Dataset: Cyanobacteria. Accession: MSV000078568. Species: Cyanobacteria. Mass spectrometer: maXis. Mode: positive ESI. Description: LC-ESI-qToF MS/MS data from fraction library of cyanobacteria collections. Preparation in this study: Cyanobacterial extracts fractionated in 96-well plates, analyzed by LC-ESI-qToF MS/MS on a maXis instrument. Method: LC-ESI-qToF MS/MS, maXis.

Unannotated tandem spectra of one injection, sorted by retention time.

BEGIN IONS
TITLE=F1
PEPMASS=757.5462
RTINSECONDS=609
165.1257 46
173.1365 45
201.0683 46
226.9556 44
243.9382 50
284.9178 43
285.1126 47
285.2068 61
431.2983 45
440.4009 45
497.3093 82
501.2686 100
502.2701 95
574.4648 50
754.4269 48
755.4561 69
755.5486 46
755.6954 52
END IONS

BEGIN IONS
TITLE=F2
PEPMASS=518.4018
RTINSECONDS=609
226.9512 16
249.0678 45
270.3160 23
294.9424 13
305.1330 54
306.1231 23
306.1665 13
347.0237 12
358.2551 14
361.1955 64
367.1486 16
417.2603 37
453.3838 15
473.3177 100
474.3263 52
485.2772 14
499.4536 12
505.3853 14
END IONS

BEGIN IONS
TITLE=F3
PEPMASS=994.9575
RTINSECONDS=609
191.1248 12
214.0989 9
258.0879 9
270.9766 9
315.1617 10
331.1164 9
364.1998 9
375.8926 9
401.1225 9
522.5947 100
523.5964 62
524.6083 12
537.3154 11
604.5157 9
831.5245 22
845.5659 9
854.8021 9
992.5522 12
END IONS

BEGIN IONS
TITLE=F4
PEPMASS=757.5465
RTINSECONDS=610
165.1301 23
226.9512 71
234.1624 23
243.0926 26
283.1824 22
313.2760 31
380.3191 40
409.9460 26
427.2875 22
496.4104 25
497.3134 69
498.3097 29
501.2698 100
608.2450 23
725.4617 23
755.4875 72
755.5451 44
755.8246 26
END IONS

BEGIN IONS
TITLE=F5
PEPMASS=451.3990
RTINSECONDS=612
158.9688 31
187.0565 67
235.0949 34
339.6688 34
382.2967 34
408.3601 36
413.2687 100
434.3642 36
442.2348 34
449.1934 28
449.2417 33
449.2835 36
END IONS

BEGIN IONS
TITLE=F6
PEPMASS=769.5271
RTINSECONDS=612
155.0396 46
158.9587 54
173.0450 45
226.9522 100
245.1052 50
311.2744 44
313.2751 68
430.9105 64
469.2859 59
498.9145 69
507.2975 50
566.3157 42
634.8817 50
639.4071 45
690.5167 42
754.5369 48
766.5421 53
767.5280 47
END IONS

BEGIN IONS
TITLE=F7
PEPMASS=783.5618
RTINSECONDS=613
159.1156 36
293.2227 37
301.0903 63
373.1123 100
385.1805 67
443.1866 38
457.2050 62
469.2773 77
470.2842 49
541.3035 63
555.3170 53
569.3310 44
641.3849 45
765.5085 40
766.5024 37
767.5333 76
780.5862 41
781.5388 63
END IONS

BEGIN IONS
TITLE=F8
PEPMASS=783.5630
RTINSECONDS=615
185.0405 33
201.0400 37
226.9500 33
341.2373 24
357.1508 36
373.1115 49
385.1824 32
433.3368 33
469.2733 100
470.2792 29
537.3052 28
541.2968 38
542.3106 26
569.3257 40
611.3762 22
780.4736 25
780.5538 23
781.5282 24
END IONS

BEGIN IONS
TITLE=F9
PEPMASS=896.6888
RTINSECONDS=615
127.0418 9
226.9559 13
257.0405 9
497.3038 18
500.3180 100
501.3227 34
571.3167 12
668.4355 10
682.4581 20
724.5037 17
754.5080 13
831.5084 10
831.5539 13
832.5975 10
833.5372 16
853.5044 10
879.6304 14
892.5731 11
END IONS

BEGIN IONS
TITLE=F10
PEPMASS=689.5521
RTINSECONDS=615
216.9263 41
221.2319 55
226.9527 100
235.1374 59
275.1654 41
307.1455 43
308.2030 52
325.2840 42
392.3047 44
445.3361 41
483.8624 43
503.3475 44
556.8564 45
557.2838 41
618.3080 42
624.3517 41
686.5948 46
687.3857 72
END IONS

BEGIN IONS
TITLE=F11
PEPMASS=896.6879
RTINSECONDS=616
226.9528 8
244.0767 10
500.3160 100
501.3204 36
502.3248 8
556.3141 12
559.2293 8
575.2797 8
612.3691 7
682.4440 14
683.4448 7
693.3989 8
724.4885 15
725.5033 7
766.4951 9
831.5213 8
878.6286 9
879.6438 10
END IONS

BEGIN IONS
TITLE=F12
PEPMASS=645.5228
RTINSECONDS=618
148.9949 60
186.1267 60
228.1782 60
231.1392 59
277.1790 60
322.8625 59
341.1624 62
375.2715 77
419.2308 84
448.2126 64
453.2056 69
464.2771 59
642.4258 100
642.5041 88
642.9340 64
643.3618 81
643.3961 66
643.9676 60
END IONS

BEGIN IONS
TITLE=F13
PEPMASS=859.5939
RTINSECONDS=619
262.2543 93
280.2631 79
298.2727 67
315.1001 69
326.2394 49
373.1122 57
441.3047 50
523.3215 68
545.3123 56
552.4607 60
553.4683 63
617.3184 53
660.8047 51
673.3851 53
678.6133 52
694.6021 80
856.6601 100
857.6478 53
END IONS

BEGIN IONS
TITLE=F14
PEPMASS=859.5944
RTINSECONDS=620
263.2577 35
277.1822 31
280.2599 90
509.3556 30
522.6031 28
552.4631 76
553.4642 36
570.4727 66
571.4693 30
581.2752 34
676.5836 49
678.5991 66
694.5962 100
695.5971 48
696.6022 39
856.6595 38
857.5435 45
857.6490 35
END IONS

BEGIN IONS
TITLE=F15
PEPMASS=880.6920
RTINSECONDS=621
146.9883 69
160.0465 69
173.0944 73
184.0720 74
226.9527 77
315.1013 100
320.8669 65
373.1104 88
430.2406 67
481.3354 67
497.3029 71
546.2996 74
645.3565 66
812.5837 76
815.5302 85
816.5187 66
877.5684 83
878.5850 82
END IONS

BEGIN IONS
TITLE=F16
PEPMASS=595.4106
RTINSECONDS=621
122.0656 100
226.9503 68
254.9741 81
263.2661 78
264.2646 71
312.3208 70
317.0823 68
325.2729 87
339.2794 67
362.9132 68
385.3676 79
432.3521 67
461.2806 79
501.3848 68
523.7448 76
525.2820 83
590.9140 79
592.5280 84
END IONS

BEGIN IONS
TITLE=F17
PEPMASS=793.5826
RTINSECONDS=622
173.1314 42
185.1290 31
191.1136 30
199.0194 28
226.9552 47
232.9182 34
236.0993 29
253.8760 35
313.2755 88
497.3028 48
535.3059 31
613.4827 29
629.4753 33
687.5697 28
711.3597 37
756.5537 28
791.5203 100
791.5336 54
END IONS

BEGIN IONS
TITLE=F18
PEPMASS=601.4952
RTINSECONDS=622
129.0727 79
129.9878 59
149.0969 60
203.1444 67
226.9496 100
232.9000 79
264.2744 59
287.0710 73
345.2641 65
374.4162 65
399.2037 65
403.2050 63
407.1955 68
457.2767 61
537.3011 60
598.4970 65
598.8823 61
599.3522 87
END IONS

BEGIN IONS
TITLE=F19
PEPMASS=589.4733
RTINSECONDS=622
93.0679 45
108.0831 70
131.0924 45
184.8855 74
207.1340 48
281.9162 62
293.0418 64
313.2675 46
332.0980 46
436.2542 47
463.3129 46
515.4677 58
521.6070 46
525.2797 57
528.3039 47
561.3962 47
586.3704 46
587.4264 100
END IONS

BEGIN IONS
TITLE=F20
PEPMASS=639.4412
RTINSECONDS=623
174.0854 95
200.1015 100
218.1088 93
224.8840 77
238.1613 93
266.9692 79
282.2905 91
283.2720 75
309.2097 80
379.8528 82
434.0088 89
452.3037 77
493.7289 93
517.3531 77
569.3041 84
576.8895 82
635.8136 87
636.5966 77
END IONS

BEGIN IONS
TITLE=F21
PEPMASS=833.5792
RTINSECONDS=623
226.9517 26
362.9283 11
377.2591 12
413.2512 13
427.2802 17
430.8998 11
497.3027 46
498.3052 14
522.5911 12
566.8960 11
625.3630 11
626.3672 11
658.5309 11
678.6022 11
702.8591 19
764.5927 11
767.5344 15
831.5193 100
END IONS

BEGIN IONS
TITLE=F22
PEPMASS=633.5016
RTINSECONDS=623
158.9674 26
200.1015 21
226.9534 95
239.2403 17
354.2551 26
361.2475 20
362.9246 100
362.9664 19
401.9435 19
417.8508 22
430.9157 83
475.2522 18
493.2206 18
507.3377 18
569.3129 30
595.8580 22
601.5297 19
631.4450 34
END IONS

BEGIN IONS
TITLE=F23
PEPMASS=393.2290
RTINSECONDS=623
145.1007 47
149.0209 100
158.9710 66
180.7907 43
184.8151 79
193.1352 52
210.0220 46
226.9565 63
227.1933 52
257.9630 49
284.2932 44
319.1941 44
330.3205 45
335.3293 44
352.1237 64
375.3022 45
387.2175 55
391.1969 55
END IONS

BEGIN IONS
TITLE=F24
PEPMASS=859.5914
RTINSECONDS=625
226.9516 46
427.2787 36
430.9128 29
441.2946 26
447.9051 32
678.5987 82
679.6045 36
680.6116 28
729.4150 100
730.4158 37
793.5663 53
815.5330 29
840.6442 34
842.6237 27
856.5051 40
856.5947 29
857.5364 57
857.5776 55
END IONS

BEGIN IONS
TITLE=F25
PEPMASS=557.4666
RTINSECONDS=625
170.1153 84
177.1626 84
199.1345 78
201.0456 79
205.1572 86
264.0836 81
287.2363 78
293.2531 76
296.1804 76
297.2395 91
312.2857 72
326.3038 86
420.8823 76
420.9109 72
451.0224 98
485.3426 76
518.4626 100
555.5523 88
END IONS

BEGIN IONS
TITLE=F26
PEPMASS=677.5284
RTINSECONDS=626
226.9569 68
254.8820 39
261.1011 56
263.0435 45
264.2633 39
281.1517 48
286.2198 39
301.2289 39
322.1585 38
327.2965 40
369.2204 65
515.3864 47
644.1240 48
663.4493 42
674.5291 100
675.3737 49
675.4723 91
675.5219 40
END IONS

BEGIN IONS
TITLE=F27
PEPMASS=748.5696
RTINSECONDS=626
148.1291 8
185.1345 10
270.9764 10
305.1818 10
336.1460 8
497.3521 8
546.4952 10
693.3522 20
697.3713 9
706.4065 9
709.3793 100
710.3814 45
711.3737 47
712.3765 19
714.4464 8
745.8269 10
746.5687 13
746.8300 12
END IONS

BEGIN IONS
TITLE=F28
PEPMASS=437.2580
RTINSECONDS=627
142.9375 49
149.0254 56
158.9686 88
167.1029 50
181.0075 52
184.8976 50
201.0457 63
210.0855 67
243.1743 49
351.1016 57
366.3253 55
370.2469 50
389.1896 50
417.2574 55
418.2375 61
434.2877 100
434.7554 52
435.2911 79
END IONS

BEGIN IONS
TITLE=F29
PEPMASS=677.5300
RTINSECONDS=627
157.1250 83
158.9610 78
162.0236 88
173.1364 80
226.9488 82
255.1681 95
449.3382 77
453.4133 83
453.8794 80
479.2036 100
525.2992 87
545.2816 78
608.3864 88
610.3118 82
613.3377 92
614.3393 82
617.4749 77
674.5269 90
END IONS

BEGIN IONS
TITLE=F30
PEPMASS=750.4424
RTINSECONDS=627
135.0031 11
226.9518 12
345.1949 11
362.2467 11
369.3477 12
430.9263 11
481.2791 12
653.3121 13
694.3514 15
709.3755 98
710.3812 52
711.3786 100
712.3830 24
712.4378 13
747.5323 13
747.8668 13
748.4500 15
748.5228 20
END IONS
